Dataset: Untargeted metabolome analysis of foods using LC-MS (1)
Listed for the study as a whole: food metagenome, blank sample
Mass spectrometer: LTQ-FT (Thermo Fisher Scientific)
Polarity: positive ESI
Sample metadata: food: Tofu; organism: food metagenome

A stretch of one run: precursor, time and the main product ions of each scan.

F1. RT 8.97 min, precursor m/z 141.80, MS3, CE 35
above 33% of base peak | 97.8646
below 8% | 113.8126

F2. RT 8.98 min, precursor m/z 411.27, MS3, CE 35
above 33% of base peak | 356.8692; 398.1909; 399.3673; 402.4653
8-33% | 260.4819; 269.9539; 312.5270; 325.6645; 334.2518; 350.9979; 353.2476; 360.2768; 362.7757; 370.9024; 383.3532; 388.9503; 391.6021; 393.2350; 403.5761
below 8% | 212.5957; 217.0461; 242.1163; 252.7208; 261.4126; 273.3142; 279.1097; 342.2961; 379.6020

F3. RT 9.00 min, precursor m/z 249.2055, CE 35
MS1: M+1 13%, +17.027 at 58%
above 33% of base peak | 114.9201; 172.9981
8-33% | 174.9254; 231.0544
below 8% | 100.9775; 116.8911; 193.2044; 202.8965; 217.9442; 220.9095; 223.8312; 240.2499; 243.2219

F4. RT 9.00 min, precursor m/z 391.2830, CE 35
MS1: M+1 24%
above 33% of base peak | 149.0059; 150.0501; 278.8860; 279.9438; 382.8130; 383.8199
8-33% | 167.0423; 262.2672; 263.2493; 311.7572; 326.0901; 350.8679; 364.1239; 368.9246; 380.1162; 384.7573
below 8% | 167.9521; 301.6914; 302.9350; 333.0154; 347.7578; 351.7140; 354.9884; 372.6523; 375.4225

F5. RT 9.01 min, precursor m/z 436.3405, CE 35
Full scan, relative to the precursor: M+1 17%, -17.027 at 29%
above 33% of base peak | 391.1760
8-33% | 420.6646; 428.0967
below 8% | 181.1433; 271.2737; 271.9915; 367.0382; 418.7615; 419.9893; 427.1950

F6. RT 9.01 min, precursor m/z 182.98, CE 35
above 33% of base peak | 141.9339
below 8% | 176.9855

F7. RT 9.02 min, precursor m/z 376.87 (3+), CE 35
above 33% of base peak | 465.4505
8-33% | 365.7423; 456.9297
below 8% | 121.8837; 166.1151; 183.0138; 200.0410; 226.1431; 250.0587; 328.9490; 335.9315; 339.4297; 354.3444; 357.4902; 359.2334; 360.0620; 366.4217; 368.3780; 399.5407; 448.5091; 452.6160; 457.6137; 466.4206; 490.8879; 507.9080; 508.5165; 529.5602; 896.7762

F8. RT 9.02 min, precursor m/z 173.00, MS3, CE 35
above 33% of base peak | 114.6568; 116.9075
8-33% | 122.0026

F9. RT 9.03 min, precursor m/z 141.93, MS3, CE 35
above 33% of base peak | 97.8320
below 8% | 76.3092; 113.9035; 131.7710

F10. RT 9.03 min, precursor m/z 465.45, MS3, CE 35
above 33% of base peak | 456.7413
8-33% | 399.5836; 416.8858; 448.1610; 457.4078
below 8% | 155.0080; 156.7785; 190.2942; 191.0256; 226.0603; 336.5074; 344.4221; 355.5411; 386.5521; 391.0250; 392.3425; 404.9671; 409.0621; 434.3918; 447.5213; 448.8106; 463.0469

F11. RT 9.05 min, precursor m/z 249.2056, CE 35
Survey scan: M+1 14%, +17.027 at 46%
above 33% of base peak | 172.9660
8-33% | 114.9318; 116.9514; 228.9653; 230.9875
below 8% | 152.9765; 155.0872; 158.8538; 174.9673; 175.8807; 202.9387; 217.1460

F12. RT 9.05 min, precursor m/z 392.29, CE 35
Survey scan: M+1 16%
above 33% of base peak | 149.0447; 278.9550; 279.9085; 383.0584
8-33% | 150.0210; 166.8747; 167.9677; 261.3000; 262.0504; 367.8680; 375.0243; 380.3560
below 8% | 157.8398; 201.1476; 221.9922; 231.0819; 316.2604; 322.9151; 351.0342; 361.2551; 363.2504; 364.9861; 369.2114; 370.6549; 373.2729
